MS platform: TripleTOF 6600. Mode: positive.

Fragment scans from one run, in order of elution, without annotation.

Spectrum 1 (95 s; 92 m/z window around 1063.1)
643.812; 66
659.845; 100
678.657; 76
686.777; 77
712.647; 78
720.562; 70
733.670; 79
733.726; 70
738.418; 62
747.586; 80
766.621; 63
876.764; 67
878.657; 91
924.661; 59
933.606; 99
937.627; 89
937.737; 65
941.658; 60

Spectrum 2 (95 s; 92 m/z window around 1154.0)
674.956; 97
760.637; 74
780.626; 80
785.680; 80
821.663; 92
870.558; 84
876.666; 79
878.120; 64
885.404; 74
894.522; 64
895.865; 96
907.324; 65
913.746; 97
954.762; 88
967.411; 100
984.723; 90
995.846; 68
1017.472; 85

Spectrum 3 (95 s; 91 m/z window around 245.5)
141.955; 3
160.132; 12
206.032; 2
207.028; 5
223.061; 14
224.061; 3
224.640; 11
225.055; 2
234.144; 2
249.052; 12
267.061; 38
268.063; 3
279.155; 2
281.049; 6
289.041; 7
293.242; 100

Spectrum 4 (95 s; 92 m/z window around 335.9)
160.131; 28
161.134; 2
281.048; 15
282.050; 4
283.046; 3
293.242; 100
294.245; 16
295.248; 2
297.079; 12
298.081; 3
299.069; 4
305.007; 3
308.087; 2
315.223; 59
316.226; 9
346.151; 4

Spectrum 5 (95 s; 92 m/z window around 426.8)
122.079; 12
267.059; 15
305.006; 8
346.152; 72
347.155; 19
349.163; 12
386.195; 18
404.205; 100
405.210; 32
406.217; 9
426.081; 16
441.799; 9
442.051; 8
445.113; 8
445.792; 6
448.274; 55
449.274; 12
472.271; 11

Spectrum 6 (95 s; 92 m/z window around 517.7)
371.793; 19
439.052; 13
439.802; 16
440.803; 10
441.795; 100
442.799; 45
443.797; 27
444.800; 11
445.794; 58
446.795; 14
447.795; 9
454.839; 9
459.811; 37
460.809; 9
461.804; 9
463.804; 11
500.845; 25
559.891; 10

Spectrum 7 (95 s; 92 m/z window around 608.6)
441.796; 8
452.842; 4
454.841; 32
455.840; 15
456.843; 5
467.888; 8
498.848; 12
500.847; 86
501.845; 43
502.848; 16
513.890; 25
514.893; 13
557.904; 15
558.903; 5
559.895; 100
560.895; 43
561.891; 17
571.058; 6

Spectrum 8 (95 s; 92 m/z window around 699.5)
315.218; 12
344.154; 7
346.152; 100
347.155; 41
349.158; 25
351.150; 6
660.351; 15
661.354; 5
676.331; 17
677.344; 7
689.298; 9
691.295; 99
692.300; 38
693.300; 14
694.305; 17
695.310; 9
696.301; 8
697.311; 5

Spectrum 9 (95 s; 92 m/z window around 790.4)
572.750; 62
578.739; 47
606.684; 46
610.690; 46
645.899; 44
658.639; 41
662.933; 52
676.688; 41
701.185; 42
705.554; 42
710.922; 50
743.223; 49
744.221; 47
745.212; 100
746.229; 86
747.231; 51
748.247; 65
749.231; 45

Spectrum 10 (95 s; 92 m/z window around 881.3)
598.825; 47
602.842; 47
625.934; 58
634.725; 44
656.984; 44
658.617; 64
668.964; 60
674.951; 100
684.887; 45
707.665; 46
710.760; 56
711.711; 46
738.912; 68
786.602; 43
799.878; 49
805.793; 44
849.716; 50
867.737; 51

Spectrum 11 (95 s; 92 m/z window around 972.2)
538.833; 55
688.673; 56
692.811; 56
700.885; 50
705.629; 50
712.943; 57
737.672; 51
767.775; 52
774.513; 53
784.606; 53
789.667; 66
822.589; 61
824.784; 54
837.755; 62
852.617; 62
916.944; 57
946.761; 51
982.582; 100

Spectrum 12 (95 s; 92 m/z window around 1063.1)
644.998; 55
691.581; 61
696.734; 57
719.806; 58
750.642; 63
766.874; 77
769.478; 64
784.638; 69
799.558; 70
814.750; 88
828.707; 66
842.826; 71
855.583; 67
858.666; 54
874.603; 100
892.902; 55
894.789; 64
913.621; 74

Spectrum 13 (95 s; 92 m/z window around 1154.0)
674.959; 52
686.734; 85
743.766; 54
783.831; 63
787.674; 52
820.661; 73
822.573; 57
824.682; 57
834.709; 61
865.547; 67
865.810; 100
893.541; 59
894.512; 64
913.598; 60
934.570; 52
946.701; 70
969.507; 53
1017.609; 54

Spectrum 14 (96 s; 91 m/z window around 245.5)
160.131; 11
207.030; 3
223.062; 8
224.638; 4
249.049; 7
267.061; 23
268.062; 2
281.048; 4
289.040; 4
293.241; 100

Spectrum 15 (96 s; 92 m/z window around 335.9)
160.131; 27
161.134; 2
281.048; 12
282.049; 3
283.046; 2
293.242; 100
294.244; 16
297.079; 8
298.081; 2
299.070; 3
315.224; 53
316.225; 8
346.152; 3

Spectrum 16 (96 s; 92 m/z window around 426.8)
122.079; 12
267.057; 10
346.152; 59
347.152; 24
349.161; 31
351.157; 10
386.196; 15
404.206; 100
405.208; 27
406.211; 10
426.077; 15
441.795; 8
442.049; 8
445.115; 7
445.793; 10
448.273; 30
449.278; 8
472.271; 8

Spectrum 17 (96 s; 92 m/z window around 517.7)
371.791; 18
384.945; 10
437.053; 9
439.057; 17
439.806; 17
441.046; 16
441.799; 100
442.797; 35
443.800; 32
445.795; 52
446.795; 14
447.796; 13
454.840; 12
457.823; 9
459.809; 25
463.803; 13
500.846; 10
503.098; 11

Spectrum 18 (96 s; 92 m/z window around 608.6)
441.792; 7
445.794; 7
454.839; 29
455.840; 16
467.888; 9
498.850; 13
500.845; 100
501.849; 38
502.850; 18
503.852; 7
513.886; 29
514.889; 15
518.851; 7
557.898; 7
559.893; 63
560.896; 37
561.897; 10
571.058; 9

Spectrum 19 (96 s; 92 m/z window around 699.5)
315.216; 13
346.152; 89
347.159; 41
348.155; 5
349.159; 22
351.155; 9
660.355; 16
661.355; 7
662.346; 6
676.330; 19
677.341; 7
689.299; 8
691.301; 100
692.302; 50
693.305; 14
694.307; 20
695.305; 4
696.297; 6

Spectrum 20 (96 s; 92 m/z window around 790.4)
689.847; 20
695.609; 20
700.174; 29
700.224; 18
701.185; 33
713.292; 26
739.840; 18
743.221; 29
744.220; 62
745.219; 98
746.220; 100
747.223; 77
748.216; 40
748.249; 19
749.224; 35
750.242; 29
782.197; 34
784.185; 31

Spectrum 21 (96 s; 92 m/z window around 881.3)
589.810; 75
596.778; 42
606.809; 50
630.989; 39
638.519; 49
653.950; 64
660.673; 67
674.949; 100
677.602; 40
700.871; 46
719.888; 41
733.886; 47
736.888; 52
768.679; 48
776.668; 43
787.817; 41
820.686; 66
905.046; 46

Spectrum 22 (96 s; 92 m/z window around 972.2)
441.801; 81
658.854; 59
668.673; 66
690.513; 54
692.625; 74
696.841; 74
726.923; 69
729.817; 83
744.542; 56
749.673; 49
753.920; 63
777.635; 100
782.577; 79
782.835; 72
800.895; 87
827.697; 66
867.783; 57
878.764; 53

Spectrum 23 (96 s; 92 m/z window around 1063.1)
560.812; 65
681.012; 72
702.631; 82
713.830; 73
720.526; 69
773.490; 67
783.582; 72
789.845; 87
817.866; 78
820.601; 74
825.836; 89
830.730; 69
834.687; 79
839.749; 79
841.874; 90
850.416; 100
872.797; 96
948.614; 84

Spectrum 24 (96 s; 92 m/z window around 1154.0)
630.782; 71
739.598; 93
750.664; 73
756.595; 83
775.602; 95
780.542; 95
781.642; 74
858.500; 78
862.817; 100
867.706; 89
869.531; 67
904.410; 85
904.699; 91
916.480; 92
925.681; 69
996.773; 96
1003.871; 60
1043.775; 86

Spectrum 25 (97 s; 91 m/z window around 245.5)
160.131; 12
207.029; 3
223.061; 6
249.050; 4
267.061; 14
281.048; 2
289.042; 2
293.242; 100

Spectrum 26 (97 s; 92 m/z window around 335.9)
160.131; 28
161.134; 2
281.048; 8
282.049; 2
293.242; 100
294.245; 16
297.080; 6
304.154; 2
315.223; 47
316.226; 7
346.152; 4

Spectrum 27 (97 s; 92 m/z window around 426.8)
122.081; 11
267.061; 17
346.152; 100
347.155; 25
349.161; 38
350.162; 9
351.150; 16
385.135; 11
386.198; 13
387.136; 10
404.207; 78
405.205; 29
406.215; 8
426.084; 13
441.796; 10
442.052; 9
445.790; 8
448.273; 25

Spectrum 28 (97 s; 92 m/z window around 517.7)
281.050; 10
371.801; 11
437.058; 8
439.052; 19
439.802; 14
441.049; 18
441.798; 100
442.798; 37
443.801; 21
445.792; 51
459.811; 33
460.811; 11
461.814; 9
463.803; 13
464.795; 9
477.819; 9
478.999; 8
498.110; 9

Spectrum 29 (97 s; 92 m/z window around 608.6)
315.221; 6
452.846; 9
454.839; 28
455.840; 13
467.885; 6
472.852; 7
498.856; 14
500.850; 100
501.847; 42
502.846; 14
511.893; 7
513.895; 32
514.893; 13
557.901; 10
558.903; 8
559.893; 81
560.894; 45
561.900; 16

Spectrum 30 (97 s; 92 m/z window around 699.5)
315.217; 17
344.156; 5
346.152; 100
347.157; 47
348.159; 7
349.159; 24
351.154; 8
660.357; 16
661.358; 8
662.353; 7
676.334; 20
677.337; 7
689.301; 7
691.298; 94
692.306; 54
693.305; 15
694.309; 22
696.302; 7

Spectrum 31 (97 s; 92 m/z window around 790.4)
701.183; 11
702.195; 9
713.261; 11
715.258; 9
743.217; 16
744.215; 37
745.212; 55
745.237; 34
746.225; 100
747.218; 49
748.226; 51
749.232; 27
750.214; 13
751.236; 15
752.224; 16
781.192; 9
782.199; 14
783.194; 11

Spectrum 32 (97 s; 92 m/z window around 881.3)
585.935; 54
630.748; 76
647.883; 51
648.750; 100
656.756; 52
667.937; 61
691.806; 89
701.570; 71
701.923; 59
706.888; 83
718.616; 60
722.793; 54
723.533; 54
736.667; 55
838.137; 84
840.118; 52
842.116; 91
876.090; 53

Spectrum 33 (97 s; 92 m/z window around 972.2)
441.807; 66
599.741; 68
627.757; 70
667.818; 72
677.842; 100
748.557; 86
763.847; 87
764.615; 87
764.742; 97
788.677; 98
807.849; 69
826.492; 90
831.434; 91
883.872; 83
978.953; 76
979.003; 66
1011.974; 78
1013.937; 83

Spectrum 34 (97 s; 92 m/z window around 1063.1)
617.774; 60
664.648; 58
674.948; 100
710.696; 68
720.711; 65
726.612; 65
739.578; 61
740.732; 61
785.589; 72
791.527; 81
794.639; 81
800.622; 73
827.556; 65
852.624; 94
889.725; 57
892.747; 77
925.588; 59
948.453; 59

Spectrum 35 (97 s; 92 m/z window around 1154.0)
706.841; 56
713.644; 47
733.681; 48
765.707; 46
780.691; 59
800.635; 100
818.612; 40
850.819; 55
883.384; 42
921.462; 86
935.437; 43
955.490; 36
958.751; 55
961.569; 58
973.749; 37
989.801; 44
1004.567; 67
1093.660; 39

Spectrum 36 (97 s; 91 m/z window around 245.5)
160.131; 11
223.061; 4
249.049; 3
267.060; 9
293.242; 100

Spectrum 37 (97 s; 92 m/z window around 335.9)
160.131; 26
161.134; 2
281.048; 6
293.242; 100
294.244; 16
297.079; 4
304.153; 3
315.223; 39
316.225; 5

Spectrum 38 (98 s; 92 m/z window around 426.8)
122.078; 14
267.061; 17
346.150; 100
347.155; 42
349.158; 69
350.165; 7
351.155; 22
385.137; 16
386.199; 9
387.132; 9
404.208; 65
405.204; 33
406.206; 11
426.076; 21
445.119; 11
445.789; 8
448.275; 21
449.785; 8

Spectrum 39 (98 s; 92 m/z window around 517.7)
371.793; 15
439.052; 20
439.806; 21
441.043; 13
441.798; 100
442.798; 49
443.799; 28
444.795; 12
445.792; 47
446.797; 16
447.795; 18
449.079; 16
459.807; 36
460.807; 15
463.808; 17
479.999; 14
488.802; 17
500.855; 12

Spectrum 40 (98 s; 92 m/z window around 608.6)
315.222; 21
454.845; 47
455.846; 17
467.880; 13
500.846; 100
501.845; 38
502.854; 12
507.863; 12
513.891; 24
514.885; 14
559.893; 82
559.922; 16
560.895; 38
561.893; 13
571.061; 13
631.398; 16
632.401; 11
647.368; 19

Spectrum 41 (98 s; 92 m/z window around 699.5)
315.216; 16
346.153; 100
347.158; 50
348.161; 7
349.161; 21
351.154; 8
660.355; 16
661.359; 8
662.352; 8
676.331; 18
677.333; 7
689.304; 10
691.301; 94
692.305; 57
693.306; 12
694.307; 20
695.304; 7
696.304; 7

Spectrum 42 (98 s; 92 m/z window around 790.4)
346.151; 12
700.180; 24
701.190; 17
714.283; 18
743.208; 16
744.216; 54
745.215; 95
746.221; 100
747.224; 50
748.224; 68
749.226; 35
750.216; 19
750.246; 12
751.225; 18
780.181; 11
781.186; 16
782.195; 16
783.196; 11

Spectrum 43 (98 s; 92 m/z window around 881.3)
543.792; 83
571.828; 64
601.864; 69
614.760; 70
642.663; 65
652.957; 65
668.633; 63
682.837; 67
701.846; 88
713.511; 72
722.457; 69
726.944; 62
738.684; 62
743.617; 63
750.244; 98
755.010; 63
784.850; 100
921.988; 70

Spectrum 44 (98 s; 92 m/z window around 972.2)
445.797; 84
568.834; 60
686.723; 56
746.641; 58
773.719; 59
782.586; 52
789.394; 75
805.678; 53
823.745; 76
840.780; 62
845.746; 62
854.552; 58
858.605; 55
859.716; 70
861.616; 59
863.595; 59
914.764; 80
981.602; 100

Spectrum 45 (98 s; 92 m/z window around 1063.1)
648.712; 82
713.786; 77
720.680; 78
746.752; 66
755.574; 79
756.912; 97
771.672; 71
773.756; 67
787.834; 99
789.721; 68
801.701; 100
811.879; 87
822.667; 74
877.493; 86
886.645; 86
894.807; 67
928.450; 69
931.705; 69

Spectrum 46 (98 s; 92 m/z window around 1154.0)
315.225; 49
580.813; 67
732.700; 100
734.592; 67
744.639; 59
777.732; 52
782.805; 52
795.516; 52
798.852; 52
824.585; 53
853.668; 54
876.693; 59
892.460; 55
896.871; 74
899.640; 74
920.693; 56
954.606; 95
994.928; 58

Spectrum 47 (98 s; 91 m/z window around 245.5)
160.132; 11
223.061; 4
249.050; 3
267.060; 8
293.243; 100

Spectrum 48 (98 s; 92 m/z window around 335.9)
160.131; 24
281.049; 5
293.244; 100
294.244; 15
297.080; 3
304.155; 4
315.224; 36
316.225; 5
346.153; 2

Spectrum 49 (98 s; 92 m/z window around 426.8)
122.079; 12
267.060; 12
346.151; 100
347.154; 61
349.159; 75
350.161; 17
351.154; 26
385.134; 27
387.133; 18
389.134; 10
404.206; 53
405.203; 28
406.211; 12
426.077; 14
441.798; 12
442.053; 12
445.109; 11
448.272; 16

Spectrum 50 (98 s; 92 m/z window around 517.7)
347.159; 10
367.158; 9
371.793; 16
439.058; 21
439.801; 18
441.049; 20
441.798; 100
442.795; 50
443.793; 13
445.795; 56
446.787; 14
459.807; 31
460.808; 12
463.799; 12
469.736; 10
477.823; 8
479.999; 10
498.104; 10

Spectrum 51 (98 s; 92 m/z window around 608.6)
315.221; 21
454.837; 33
455.836; 13
467.882; 10
498.848; 14
500.844; 100
501.844; 36
503.857; 22
513.887; 32
514.888; 16
557.900; 14
559.897; 95
560.896; 38
561.895; 11
571.053; 12
631.408; 29
633.396; 12
647.378; 37

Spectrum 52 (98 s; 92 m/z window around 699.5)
315.217; 20
346.153; 98
347.159; 56
348.160; 9
349.160; 24
351.154; 8
660.358; 23
661.358; 10
662.350; 9
676.335; 24
677.335; 8
689.302; 10
691.301; 100
692.305; 50
693.308; 16
694.309; 20
695.306; 6
696.303; 8

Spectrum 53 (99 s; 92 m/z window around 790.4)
346.156; 11
700.185; 18
701.180; 12
714.261; 8
716.255; 9
743.227; 15
744.218; 51
745.217; 90
746.225; 100
747.224; 45
748.223; 57
749.230; 30
750.222; 28
751.230; 19
752.227; 10
781.182; 15
782.195; 15
784.200; 12

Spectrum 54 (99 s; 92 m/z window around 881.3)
573.785; 82
576.824; 86
588.773; 83
597.726; 74
604.782; 75
641.923; 77
666.759; 78
683.934; 89
695.834; 100
712.634; 71
715.515; 81
723.892; 71
733.084; 77
748.741; 93
784.548; 80
787.816; 74
795.736; 75
836.141; 77

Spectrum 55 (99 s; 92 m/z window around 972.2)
578.800; 62
649.721; 99
690.915; 75
697.710; 62
705.673; 62
751.507; 64
760.803; 100
781.805; 58
815.508; 74
831.602; 67
882.705; 58
899.687; 62
899.781; 58
939.820; 71
974.984; 65
979.965; 97
1007.955; 58
1009.919; 74

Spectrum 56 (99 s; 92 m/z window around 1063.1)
609.763; 53
653.754; 62
661.705; 55
706.719; 100
722.949; 58
730.616; 58
734.859; 58
778.784; 67
780.642; 60
791.759; 76
794.657; 61
816.716; 61
825.636; 93
859.498; 55
860.775; 79
863.604; 59
932.715; 82
961.683; 75

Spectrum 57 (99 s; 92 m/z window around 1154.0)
646.760; 68
763.574; 55
766.663; 66
783.769; 52
792.591; 60
808.681; 45
824.819; 46
832.662; 46
833.546; 46
862.558; 62
870.557; 94
874.643; 63
883.780; 47
909.630; 48
957.882; 66
983.547; 100
1041.816; 43
1045.566; 77

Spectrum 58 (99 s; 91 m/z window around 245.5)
160.132; 11
223.061; 4
249.051; 3
267.060; 8
293.242; 100

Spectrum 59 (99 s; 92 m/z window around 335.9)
160.131; 27
161.134; 2
281.048; 6
293.244; 100
294.244; 15
297.080; 4
304.155; 5
315.223; 40
316.226; 5

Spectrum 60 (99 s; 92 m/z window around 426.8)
122.078; 10
267.060; 14
341.020; 7
346.152; 100
347.154; 49
349.158; 76
350.164; 13
351.156; 27
385.138; 19
387.132; 13
389.138; 11
404.206; 46
405.201; 28
426.080; 16
429.087; 8
441.800; 9
445.120; 8
448.272; 11

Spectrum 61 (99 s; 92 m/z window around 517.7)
371.791; 11
437.050; 8
438.054; 10
439.051; 13
439.070; 10
439.806; 10
441.048; 15
441.797; 100
442.801; 34
443.055; 9
443.801; 19
445.791; 36
447.793; 8
457.808; 7
459.812; 26
461.806; 10
463.803; 10
500.851; 8

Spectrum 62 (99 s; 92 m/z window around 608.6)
315.226; 16
454.837; 26
455.838; 11
500.845; 75
501.847; 31
502.845; 8
502.868; 9
513.887; 17
514.887; 12
518.860; 8
557.899; 10
559.894; 100
560.896; 34
561.891; 11
571.060; 10
593.050; 7
631.403; 7
647.378; 23

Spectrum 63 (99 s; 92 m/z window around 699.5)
315.216; 17
346.154; 100
347.158; 56
348.160; 8
349.160; 24
351.155; 8
660.357; 17
661.357; 8
662.354; 7
676.334; 22
677.339; 7
689.302; 7
691.303; 78
692.303; 50
693.309; 13
694.306; 15
695.309; 6
696.303; 6

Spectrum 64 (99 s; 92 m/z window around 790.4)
346.149; 10
698.178; 8
700.198; 8
701.189; 10
714.270; 11
743.216; 17
744.214; 42
745.219; 95
746.222; 100
747.224; 38
748.227; 62
749.227; 24
750.219; 24
751.234; 14
781.190; 11
782.192; 15
783.200; 15
784.209; 7

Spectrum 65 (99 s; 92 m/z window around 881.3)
609.706; 54
646.775; 58
675.960; 52
698.800; 63
722.631; 59
737.563; 45
746.757; 45
766.596; 40
766.773; 46
770.643; 61
777.802; 46
780.628; 64
781.625; 41
797.663; 46
800.158; 41
838.142; 61
843.113; 40
876.074; 100

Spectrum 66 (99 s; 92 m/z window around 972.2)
625.878; 61
664.999; 63
673.898; 63
674.677; 78
679.746; 85
696.647; 65
707.677; 79
722.896; 88
734.658; 66
739.624; 67
797.764; 61
801.744; 100
810.882; 58
812.713; 62
825.621; 55
1003.544; 60
1011.968; 69
1013.950; 87

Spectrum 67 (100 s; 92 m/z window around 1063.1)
600.810; 50
641.726; 99
699.635; 46
737.661; 63
749.492; 71
754.633; 55
768.738; 100
775.657; 96
795.741; 57
812.639; 58
830.517; 50
837.507; 58
861.462; 51
902.698; 69
919.768; 79
953.561; 53
964.675; 63
999.471; 46

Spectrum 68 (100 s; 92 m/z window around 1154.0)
637.730; 66
674.680; 94
756.608; 72
770.651; 68
850.601; 67
862.530; 58
865.810; 67
877.669; 73
881.690; 68
899.522; 69
899.755; 59
912.662; 79
925.383; 80
933.469; 100
948.740; 81
1024.781; 63
1045.738; 53
1048.506; 53

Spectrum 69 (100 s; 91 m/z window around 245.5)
160.131; 11
207.030; 2
223.062; 5
249.050; 3
267.060; 10
293.243; 100

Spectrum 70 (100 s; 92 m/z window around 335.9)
160.131; 27
161.134; 2
281.049; 8
282.049; 2
293.242; 100
294.245; 15
297.080; 6
304.155; 6
315.224; 46
316.226; 6

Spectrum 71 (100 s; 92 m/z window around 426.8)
346.151; 86
347.151; 35
349.159; 100
350.163; 13
351.156; 34
352.158; 10
371.790; 9
385.139; 19
387.132; 14
388.966; 9
389.140; 10
404.208; 70
405.205; 27
426.086; 16
429.084; 8
441.796; 11
448.274; 9
449.791; 8

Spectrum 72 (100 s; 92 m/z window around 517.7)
349.158; 15
371.794; 15
436.047; 9
439.051; 28
439.803; 17
441.055; 21
441.797; 100
442.800; 44
443.802; 21
445.792; 48
446.793; 16
449.079; 10
459.809; 27
460.813; 17
461.810; 11
463.802; 17
500.837; 9
559.900; 12

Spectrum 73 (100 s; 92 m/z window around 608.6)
315.223; 8
441.797; 7
452.842; 8
454.835; 18
455.845; 10
498.854; 14
500.846; 62
501.847; 37
502.843; 12
513.895; 18
514.903; 10
557.899; 10
558.906; 10
559.893; 100
560.894; 54
561.889; 20
571.064; 11
647.380; 10

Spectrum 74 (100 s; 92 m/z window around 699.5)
315.219; 17
346.153; 75
347.159; 43
348.158; 6
349.159; 22
351.157; 8
660.359; 17
661.368; 11
662.353; 7
676.336; 31
677.339; 9
689.301; 12
691.302; 100
692.306; 64
693.307; 17
694.307; 21
695.305; 8
696.302; 8
